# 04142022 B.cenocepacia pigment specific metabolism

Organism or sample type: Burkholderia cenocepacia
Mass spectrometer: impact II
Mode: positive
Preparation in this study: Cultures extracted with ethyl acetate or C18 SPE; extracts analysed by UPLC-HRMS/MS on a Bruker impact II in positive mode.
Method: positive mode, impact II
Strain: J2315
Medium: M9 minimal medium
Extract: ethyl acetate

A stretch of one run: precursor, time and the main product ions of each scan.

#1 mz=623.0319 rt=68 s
strong (>30%): 393.9717 477.9879 540.0063 623.0317
medium (5-30%): 289.9424 331.9551 413.9786 455.9870 475.9943 558.0167

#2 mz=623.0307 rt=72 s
strong (>30%): 393.9729 477.9897 540.0063 623.0321
medium (5-30%): 331.9541 413.9777 415.9724 455.9874 475.9940 558.0169

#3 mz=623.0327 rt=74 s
strong (>30%): 393.9703 477.9902 540.0056 623.0320
medium (5-30%): 331.9539 413.9778 415.9730 455.9868 475.9928 558.0165

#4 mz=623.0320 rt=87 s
strong (>30%): 393.9717 477.9896 540.0071 623.0323
medium (5-30%): 331.9534 351.9607 413.9773 455.9879 475.9947 558.0214

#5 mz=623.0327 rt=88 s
strong (>30%): 393.9697 455.9886 475.9943 477.9883 540.0054 623.0315
medium (5-30%): 331.9536 413.9756 415.9723 558.0144

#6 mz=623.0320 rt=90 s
strong (>30%): 393.9733 413.9776 477.9919 540.0074 558.0201 623.0326
medium (5-30%): 331.9537 351.9609 455.9890 475.9939

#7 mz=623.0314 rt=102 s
strong (>30%): 393.9706 477.9899 540.0061 623.0312
medium (5-30%): 331.9550 413.9758 415.9724 455.9872 475.9948 558.0202

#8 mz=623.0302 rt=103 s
strong (>30%): 393.9718 477.9908 540.0067 623.0312
medium (5-30%): 331.9550 413.9778 415.9758 455.9865 475.9964 558.0151

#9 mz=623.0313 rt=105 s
strong (>30%): 393.9711 477.9892 540.0064 558.0175 623.0308
medium (5-30%): 331.9548 351.9612 413.9810 455.9878 475.9951

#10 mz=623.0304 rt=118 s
strong (>30%): 331.9548 393.9716 455.9865 475.9921 477.9899 540.0061 558.0161 623.0326
medium (5-30%): 413.9761 415.9736

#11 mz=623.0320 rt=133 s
strong (>30%): 393.9707 455.9883 475.9926 477.9900 540.0052 558.0172 623.0317
medium (5-30%): 289.9446 331.9554 413.9761

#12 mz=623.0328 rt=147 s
strong (>30%): 393.9707 475.9923 477.9915 540.0068 623.0312
medium (5-30%): 331.9533 413.9764 415.9744 455.9887 558.0159

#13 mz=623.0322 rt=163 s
strong (>30%): 393.9709 477.9899 540.0059 623.0317
medium (5-30%): 289.9428 331.9532 413.9766 455.9867 475.9940 558.0159

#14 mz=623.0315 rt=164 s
strong (>30%): 393.9710 475.9937 477.9884 540.0052 623.0292
medium (5-30%): 331.9537 413.9764 415.9711 455.9875 558.0163

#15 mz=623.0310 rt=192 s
strong (>30%): 393.9704 477.9899 540.0074 623.0306
medium (5-30%): 331.9564 351.9605 413.9779 455.9904 475.9937 558.0165

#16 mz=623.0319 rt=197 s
strong (>30%): 393.9708 477.9905 540.0068 623.0318
medium (5-30%): 331.9536 413.9767 415.9730 455.9864 475.9906 558.0164

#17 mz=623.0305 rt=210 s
strong (>30%): 540.0060 623.0307
medium (5-30%): 331.9538 393.9700 413.9775 415.9731 455.9874 475.9925 477.9890 558.0148

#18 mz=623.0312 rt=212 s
strong (>30%): 477.9904 540.0061 623.0319
medium (5-30%): 290.9256 331.9552 351.9607 393.9704 413.9809 475.9968 558.0164

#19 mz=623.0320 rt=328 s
strong (>30%): 393.9709 477.9903 540.0048 623.0302
medium (5-30%): 125.9905 331.9532 455.9854 475.9947 558.0194

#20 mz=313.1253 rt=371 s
strong (>30%): 313.1255
medium (5-30%): 92.0497 108.0446 156.0771 209.0793 213.0733 311.0806
weak (<5%): 194.0442 293.0899

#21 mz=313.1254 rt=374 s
strong (>30%): 313.1256
medium (5-30%): 92.0496 108.0446 156.0760 209.0777 213.0722
weak (<5%): 311.0808

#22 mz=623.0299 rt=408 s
strong (>30%): 477.9894 540.0056 623.0330
medium (5-30%): 331.9555 393.9710 413.9779 415.9721 455.9874 475.9945 558.0184

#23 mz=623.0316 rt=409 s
strong (>30%): 393.9700 475.9970 477.9909 540.0063 623.0295
medium (5-30%): 331.9539 351.9584 413.9769 455.9879 558.0146

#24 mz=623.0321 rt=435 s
strong (>30%): 393.9715 540.0086 623.0312
medium (5-30%): 331.9557 455.9882 475.9932 477.9888

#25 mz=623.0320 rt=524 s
strong (>30%): 393.9707 477.9896 540.0054 623.0322
medium (5-30%): 269.9383 289.9422 413.9788 455.9869 475.9924 558.0180

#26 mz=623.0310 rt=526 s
strong (>30%): 393.9701 477.9896 540.0062 623.0312
medium (5-30%): 331.9536 413.9773 455.9880 475.9948 558.0143

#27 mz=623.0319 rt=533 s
strong (>30%): 393.9736 477.9887 540.0077 623.0305
medium (5-30%): 331.9559 413.9749 415.9703 475.9960 558.0158

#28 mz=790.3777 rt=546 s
strong (>30%): 105.0703 121.0652 387.1805
medium (5-30%): 106.0740 129.0549 147.0656 267.1228 388.1846 404.2068 409.1624

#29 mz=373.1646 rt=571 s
strong (>30%): 119.0495 209.1292 218.1299 275.1743 292.2024 293.1865 302.1877
medium (5-30%): 125.0730 126.0558 208.1446

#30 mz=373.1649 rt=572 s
strong (>30%): 119.0495 209.1292 218.1304 275.1760 292.2027 293.1859 302.1867
medium (5-30%): 125.0718 208.1443

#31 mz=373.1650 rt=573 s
strong (>30%): 119.0494 209.1288 218.1300 292.2027 302.1870
medium (5-30%): 120.0528 208.1446 237.1111 275.1756 293.1900

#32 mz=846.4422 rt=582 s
strong (>30%): 119.0858 135.0804 415.2110
medium (5-30%): 120.0893 129.0547 281.1385 416.2157 432.2375 437.1936
weak (<5%): 147.0654

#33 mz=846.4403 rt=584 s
strong (>30%): 119.0858 135.0806 415.2110
medium (5-30%): 120.0887 147.0654 281.1391 416.2154 432.2386 437.1938
weak (<5%): 129.0555

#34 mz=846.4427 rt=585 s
strong (>30%): 119.0859 135.0808 415.2111
medium (5-30%): 120.0889 129.0546 281.1372 416.2145 432.2369 437.1931
weak (<5%): 147.0660

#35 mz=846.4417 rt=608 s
strong (>30%): 119.0858 135.0806 415.2115
medium (5-30%): 120.0894 281.1389 416.2143 432.2378 433.2418 437.1935
weak (<5%): 129.0554

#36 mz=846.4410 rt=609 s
strong (>30%): 119.0858 135.0806 415.2116
medium (5-30%): 120.0891 147.0656 281.1386 416.2147 432.2380 433.2408 437.1933

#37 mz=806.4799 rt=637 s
strong (>30%): 392.2777 437.1942
medium (5-30%): 393.2812 438.1986

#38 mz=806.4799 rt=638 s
strong (>30%): 392.2772 437.1930
medium (5-30%): 393.2804 438.1981

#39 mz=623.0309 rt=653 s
strong (>30%): 393.9726 475.9979 477.9894 540.0058 623.0300
medium (5-30%): 289.9425 331.9537 455.9878

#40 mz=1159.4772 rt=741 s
strong (>30%): 1159.4750
medium (5-30%): 155.0704

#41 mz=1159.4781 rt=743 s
strong (>30%): 1159.4746
weak (<5%): 155.0708

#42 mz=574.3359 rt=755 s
strong (>30%): 149.0233 205.0859 279.1590
medium (5-30%): 150.0266 280.1624 301.1414
weak (<5%): 437.2083

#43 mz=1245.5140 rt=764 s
strong (>30%): 1245.5122
weak (<5%): 155.0720

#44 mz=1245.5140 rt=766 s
strong (>30%): 1245.5134
medium (5-30%): 155.0697
weak (<5%): 69.0342

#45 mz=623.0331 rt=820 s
strong (>30%): 540.0048 623.0342
medium (5-30%): 393.9709 477.9892

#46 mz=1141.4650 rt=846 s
strong (>30%): 1141.4658
medium (5-30%): 155.0703
weak (<5%): 241.1064

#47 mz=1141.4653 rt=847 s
strong (>30%): 1141.4656
weak (<5%): 155.0703 156.0727 241.1071 1137.5164

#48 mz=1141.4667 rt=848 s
strong (>30%): 1141.4659
weak (<5%): 69.0337 155.0711 241.1066 1138.5145

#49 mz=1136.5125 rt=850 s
strong (>30%): 155.0703 1136.5103
medium (5-30%): 69.0341 156.0736 241.1066 327.1422
weak (<5%): 173.0817 259.1177

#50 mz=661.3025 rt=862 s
strong (>30%): 661.3027
medium (5-30%): 455.1358 605.2399
weak (<5%): 456.1404

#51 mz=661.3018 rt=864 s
strong (>30%): 661.3020
medium (5-30%): 455.1363 605.2377

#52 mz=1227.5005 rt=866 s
strong (>30%): 1227.5029
medium (5-30%): 155.0706
weak (<5%): 69.0342 156.0735 1223.5471

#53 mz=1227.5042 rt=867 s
strong (>30%): 1227.5040
medium (5-30%): 155.0707
weak (<5%): 156.0748 241.1051 1223.5498

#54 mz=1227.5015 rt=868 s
strong (>30%): 1227.5042
medium (5-30%): 155.0698
weak (<5%): 69.0342 156.0731 241.1067 242.1109 327.1450 1223.5544 1224.5513

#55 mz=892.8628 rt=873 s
strong (>30%): 892.8617
medium (5-30%): 69.0339 155.0699 173.0807 889.8843 890.3824 890.8861

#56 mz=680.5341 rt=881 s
strong (>30%): 353.2655
medium (5-30%): 115.0866 350.2573 350.7590 354.2694 515.3945
weak (<5%): 231.1431 515.8962

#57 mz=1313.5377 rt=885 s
strong (>30%): 1313.5367
medium (5-30%): 155.0700
weak (<5%): 241.1057

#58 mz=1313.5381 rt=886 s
strong (>30%): 1313.5374
medium (5-30%): 155.0706
weak (<5%): 69.0334 241.1066 327.1441 1309.5828 1310.5900

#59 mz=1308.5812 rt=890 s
strong (>30%): 155.0704 241.1060 1308.5815
medium (5-30%): 69.0340 156.0728 242.1090 259.1196 327.1432 345.1526 413.1794

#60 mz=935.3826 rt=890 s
strong (>30%): 935.3785
medium (5-30%): 69.0342 155.0700 932.8984 933.4016

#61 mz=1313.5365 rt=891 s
strong (>30%): 1313.5393
medium (5-30%): 155.0698
weak (<5%): 241.1071

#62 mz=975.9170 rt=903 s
strong (>30%): 155.0702 975.9194
medium (5-30%): 69.0340 173.0807 241.1078

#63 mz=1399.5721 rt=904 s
strong (>30%): 1399.5743
medium (5-30%): 155.0705
weak (<5%): 241.1063

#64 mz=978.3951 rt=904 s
strong (>30%): 978.3969
medium (5-30%): 155.0700 975.9204 976.4227
weak (<5%): 69.0340

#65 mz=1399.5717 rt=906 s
strong (>30%): 1399.5750
medium (5-30%): 155.0703
weak (<5%): 241.1075 327.1441

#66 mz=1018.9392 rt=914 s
strong (>30%): 155.0703 1018.9408
medium (5-30%): 69.0339 173.0817 241.1072

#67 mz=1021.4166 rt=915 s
strong (>30%): 1021.4173
medium (5-30%): 69.0338 155.0706 241.1071 1018.9395 1019.4383
weak (<5%): 173.0798

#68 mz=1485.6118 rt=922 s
strong (>30%): 1485.6129
medium (5-30%): 155.0700
weak (<5%): 241.1071 327.1444 1481.6622 1482.6577

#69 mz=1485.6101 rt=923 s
strong (>30%): 1485.6130
medium (5-30%): 155.0705
weak (<5%): 241.1070 327.1446 413.1803 1481.6566

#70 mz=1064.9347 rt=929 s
strong (>30%): 1064.9368
medium (5-30%): 69.0340 155.0703 241.1073 1061.9580 1062.4600 1062.9600
weak (<5%): 156.0756 173.0806 259.1196

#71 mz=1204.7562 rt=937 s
strong (>30%): 568.4560 569.4598
medium (5-30%): 368.3519 570.4606
weak (<5%): 396.4192

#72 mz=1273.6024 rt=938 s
strong (>30%): 581.2419 637.3044 638.3084 1273.6010
medium (5-30%): 582.2454 639.3108

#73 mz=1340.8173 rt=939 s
strong (>30%): 563.5035 564.5063 704.5216
medium (5-30%): 565.5079 705.5252 706.5261 1340.8156
weak (<5%): 294.2786

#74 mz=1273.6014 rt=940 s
strong (>30%): 637.3052 638.3083 1273.6016
medium (5-30%): 581.2433 639.3122
weak (<5%): 582.2476

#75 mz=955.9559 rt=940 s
strong (>30%): 637.3049 638.3087
medium (5-30%): 581.2429 582.2460 639.3118

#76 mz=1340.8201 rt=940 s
strong (>30%): 563.5035 564.5066 704.5215
medium (5-30%): 565.5112 705.5258 706.5294 1340.8197
weak (<5%): 294.2808

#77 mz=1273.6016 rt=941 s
strong (>30%): 637.3060 638.3093 1273.6027
medium (5-30%): 581.2432 639.3124
weak (<5%): 582.2463

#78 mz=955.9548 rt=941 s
strong (>30%): 581.2430 637.3047 638.3087
medium (5-30%): 582.2460 639.3113

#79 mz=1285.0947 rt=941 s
strong (>30%): 637.3049 638.3084 659.2875 1273.6010
medium (5-30%): 581.2421 639.3115 660.2921 1274.6052 1275.6088 1285.0942

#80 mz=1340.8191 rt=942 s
strong (>30%): 563.5023 564.5061 704.5221
medium (5-30%): 565.5102 705.5244 1340.8167
weak (<5%): 294.2799 706.5273

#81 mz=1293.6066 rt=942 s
strong (>30%): 637.3052 638.3100 659.2877 1293.6034
medium (5-30%): 654.3327 660.2912 974.9553 975.4587 977.4341 977.9381

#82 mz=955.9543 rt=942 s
strong (>30%): 637.3044 638.3080
medium (5-30%): 581.2425 582.2449 639.3103

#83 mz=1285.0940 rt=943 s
strong (>30%): 637.3046 638.3085 659.2864 1273.5989
medium (5-30%): 581.2430 639.3119 660.2903 1274.6046 1275.6072 1285.0956

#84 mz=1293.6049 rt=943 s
strong (>30%): 637.3043 659.2866
medium (5-30%): 638.3076 660.2897 974.9545 975.4582 977.4333 977.9348 1291.6295 1293.6064

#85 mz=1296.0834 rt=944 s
strong (>30%): 659.2870 660.2898
medium (5-30%): 637.3056 638.3094 977.4349 977.9371 978.4387 1293.6034 1294.1074 1296.0859

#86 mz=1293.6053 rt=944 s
strong (>30%): 637.3049 659.2870 660.2906
medium (5-30%): 638.3082 974.9565 975.4586 977.4360 977.9374 978.4376 1293.6069

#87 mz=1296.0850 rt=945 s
strong (>30%): 659.2874 660.2902 1296.0859
medium (5-30%): 637.3049 638.3093 977.4341 977.9365 978.4393 1293.6055 1294.1072

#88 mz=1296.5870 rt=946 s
strong (>30%): 659.2858 660.2889 1296.5854
medium (5-30%): 637.3046 661.2924 975.4553 977.4342 977.9359 978.4360 1294.1034

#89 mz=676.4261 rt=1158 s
strong (>30%): 676.4265
weak (<5%): 124.0867

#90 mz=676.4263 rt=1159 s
strong (>30%): 676.4264
weak (<5%): 119.0863

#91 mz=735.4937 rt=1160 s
strong (>30%): 119.0861
medium (5-30%): 120.0894 591.5327 592.5395 653.4417 654.4440
weak (<5%): 95.0862 111.0453 129.0553 593.5389

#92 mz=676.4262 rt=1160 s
strong (>30%): 675.4224 676.4265

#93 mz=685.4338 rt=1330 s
strong (>30%): 685.4334
medium (5-30%): 115.0873
weak (<5%): 70.0650 683.5560

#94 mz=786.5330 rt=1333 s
strong (>30%): 122.0966 124.0872
medium (5-30%): 123.0961 125.0884 195.0031 663.4534
weak (<5%): 495.2687 664.4574 786.5355

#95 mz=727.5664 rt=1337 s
strong (>30%): 197.0805 685.4336 686.4383
medium (5-30%): 195.0028 687.4425 727.5636
weak (<5%): 95.0848 123.1168

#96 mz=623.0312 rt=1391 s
strong (>30%): 393.9718 477.9877 540.0043 623.0310
medium (5-30%): 125.9909 331.9521 413.9770 415.9714 455.9874 475.9939

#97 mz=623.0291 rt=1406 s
strong (>30%): 393.9699 540.0047 623.0311
medium (5-30%): 289.9422 413.9767 415.9734 455.9879 475.9958 477.9909 558.0193

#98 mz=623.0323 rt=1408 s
strong (>30%): 331.9546 393.9723 475.9949 477.9914 540.0043 623.0296
medium (5-30%): 351.9601 413.9757 455.9868 558.0151

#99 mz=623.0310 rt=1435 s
strong (>30%): 393.9713 455.9882 477.9900 540.0056 623.0334
medium (5-30%): 289.9441 331.9533 413.9759 475.9954 558.0154
